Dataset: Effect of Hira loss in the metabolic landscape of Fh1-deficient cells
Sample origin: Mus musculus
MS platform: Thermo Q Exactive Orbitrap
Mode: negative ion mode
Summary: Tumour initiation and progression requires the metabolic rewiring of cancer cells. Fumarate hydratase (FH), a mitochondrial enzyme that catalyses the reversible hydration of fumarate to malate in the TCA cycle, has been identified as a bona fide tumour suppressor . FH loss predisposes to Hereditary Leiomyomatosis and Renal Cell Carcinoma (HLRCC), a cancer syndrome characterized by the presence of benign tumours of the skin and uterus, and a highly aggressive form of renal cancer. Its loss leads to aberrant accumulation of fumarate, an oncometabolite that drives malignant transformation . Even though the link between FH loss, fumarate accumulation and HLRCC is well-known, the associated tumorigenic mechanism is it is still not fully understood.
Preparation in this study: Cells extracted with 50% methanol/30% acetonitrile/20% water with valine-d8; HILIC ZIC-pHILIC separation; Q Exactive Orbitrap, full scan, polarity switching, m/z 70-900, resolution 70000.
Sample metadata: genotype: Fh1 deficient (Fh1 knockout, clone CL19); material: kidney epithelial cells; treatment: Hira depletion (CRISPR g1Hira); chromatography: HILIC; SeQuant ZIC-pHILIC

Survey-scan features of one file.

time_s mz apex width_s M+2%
1259 272.884 8.7e4 42 -
1260 93.035 1.0e6 6 -
1260 254.883 3.4e5 91 -
1260 252.885 3.0e5 87 -
1261 154.948 5.5e5 33 -
1261 78.919 4.2e5 68 -
1261 219.165 7.9e4 124 -
1266 361.261 1.0e5 12 -
1267 125.900 1.0e5 13 -
1268 154.948 5.3e5 5 -
1268 111.000 1.1e5 21 -
1268 133.053 8.2e4 31 -
1272 235.954 4.5e5 103 -
1274 76.970 2.4e5 9 -
1275 154.948 5.8e5 11 -
1278 140.920 1.9e5 86 -
1278 125.900 1.2e5 13 -
1286 93.035 1.1e6 9 -
1286 146.966 2.2e5 96 -
1286 313.932 1.9e5 85 -
1288 129.092 8.2e5 321 -
1288 154.948 5.6e5 8 -
1290 80.965 3.0e5 98 -
1293 154.948 5.7e5 28 -
1296 167.852 2.8e5 122 -
1298 171.848 1.3e5 92 -
1299 224.763 1.6e5 100 -
1300 222.765 2.2e5 97 -
1301 129.092 7.8e5 8 -
1301 219.187 8.8e4 17 -
1306 220.767 9.1e4 100 -
1306 194.869 8.1e4 83 -
1307 228.932 1.1e5 137 -
1309 125.900 1.8e5 30 -
1310 93.035 1.1e6 6 -
1310 162.960 1.4e5 196 -
1312 129.092 8.0e5 46 -
1317 125.900 1.6e5 11 -
1319 219.186 7.8e4 15 -
1320 219.165 8.7e4 69 -
1325 219.187 8.4e4 12 -
1326 138.020 7.4e5 125 -
1335 93.035 1.1e6 13 -
1337 138.020 7.5e5 8 -
1348 125.900 1.6e5 27 -
1349 139.007 1.0e6 17 -
1350 154.948 5.2e5 38 -
1351 106.041 7.8e4 14 -
1352 219.187 8.4e4 18 -
1358 219.165 8.7e4 26 -
1361 138.020 7.6e5 25 -
1363 125.900 1.6e5 25 -
1365 93.035 1.0e6 18 -
1369 139.007 9.3e5 6 -
1369 219.187 8.7e4 14 -
1374 87.045 8.8e5 189 -
1374 83.025 1.2e5 7 -
1374 106.041 1.1e5 13 -
1375 139.007 9.7e5 12 -
1376 93.035 1.1e6 5 -
1378 125.900 1.5e5 15 -
1379 219.187 8.7e4 25 -
1387 139.007 9.8e5 17 -
1389 93.035 1.1e6 14 -
1389 404.189 8.7e4 59 -
1398 219.165 8.5e4 54 -
1400 125.900 1.6e5 33 -
1409 93.035 1.1e6 24 -
1416 129.092 8.2e5 76 -
1421 139.007 1.0e6 28 -
1440 103.999 5.3e5 83 -
1448 125.900 1.4e5 35 -
1453 93.035 1.0e6 7 -
1457 125.900 1.6e5 20 -
1460 93.035 1.1e6 6 -
1462 139.007 1.1e6 39 -
1467 93.035 1.1e6 6 -
1476 93.035 1.1e6 9 -
1476 125.900 1.5e5 9 -
1483 103.999 6.2e5 47 -
1484 138.020 8.0e5 112 -
1492 93.035 1.1e6 15 -
1496 93.035 1.1e6 7 -
